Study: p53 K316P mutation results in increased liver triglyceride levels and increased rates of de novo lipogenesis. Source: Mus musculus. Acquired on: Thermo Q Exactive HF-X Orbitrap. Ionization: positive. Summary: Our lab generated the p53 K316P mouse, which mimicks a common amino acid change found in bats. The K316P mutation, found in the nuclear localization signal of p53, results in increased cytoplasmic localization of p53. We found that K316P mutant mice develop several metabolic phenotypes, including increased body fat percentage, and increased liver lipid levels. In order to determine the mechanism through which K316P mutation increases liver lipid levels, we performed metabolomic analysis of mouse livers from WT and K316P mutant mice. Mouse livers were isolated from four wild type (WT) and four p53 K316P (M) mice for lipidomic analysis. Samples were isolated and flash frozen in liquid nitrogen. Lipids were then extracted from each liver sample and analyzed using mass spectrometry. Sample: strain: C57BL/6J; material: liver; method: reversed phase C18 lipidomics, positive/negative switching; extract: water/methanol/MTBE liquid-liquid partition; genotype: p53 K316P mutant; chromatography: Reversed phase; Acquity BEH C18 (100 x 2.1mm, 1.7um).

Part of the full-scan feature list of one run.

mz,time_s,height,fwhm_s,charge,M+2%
504.306,297,2.4e6,14,1,-
526.289,297,1.4e6,13,1,-
613.492,297,1.2e6,57,-,-
614.475,297,1.1e6,46,-,-
633.493,297,7.9e5,24,-,-
464.314,297,7.9e5,14,1,-
963.641,297,7.8e5,7,-,-
298.274,297,7.3e5,30,-,-
437.194,297,7.1e5,34,-,-
461.264,297,6.9e5,11,-,-
756.623,297,6.3e5,13,-,-
632.507,297,6.2e5,17,-,-
619.311,297,5.4e5,18,-,-
601.550,297,4.5e5,15,-,-
629.487,298,2.4e6,47,1,-
308.295,298,1.5e6,21,1,-
310.311,298,1.2e6,20,-,-
291.268,298,7.2e5,11,-,-
663.337,298,4.2e5,21,-,-
334.236,298,4.2e5,19,-,-
589.567,298,4.1e5,12,-,-
1195.909,298,4.1e5,60,-,-
551.552,300,2.6e6,12,1,11
296.295,300,2.3e6,15,1,-
918.577,300,7.9e5,17,-,-
654.333,300,6.4e5,15,1,-
276.157,300,5.6e5,33,-,-
1252.947,300,4.5e5,86,-,-
1096.794,300,4.2e5,87,1,-
311.306,300,4.0e5,14,-,-
473.372,301,4.5e6,15,1,6
637.306,301,3.9e6,18,1,8
418.330,301,1.6e6,29,1,-
770.638,301,1.3e6,38,-,-
302.246,301,5.2e5,22,-,-
700.314,301,4.8e5,14,1,-
602.476,301,3.9e5,38,-,-
451.390,302,8.9e5,14,1,-
460.377,302,5.4e5,21,-,-
386.326,302,5.0e5,12,-,-
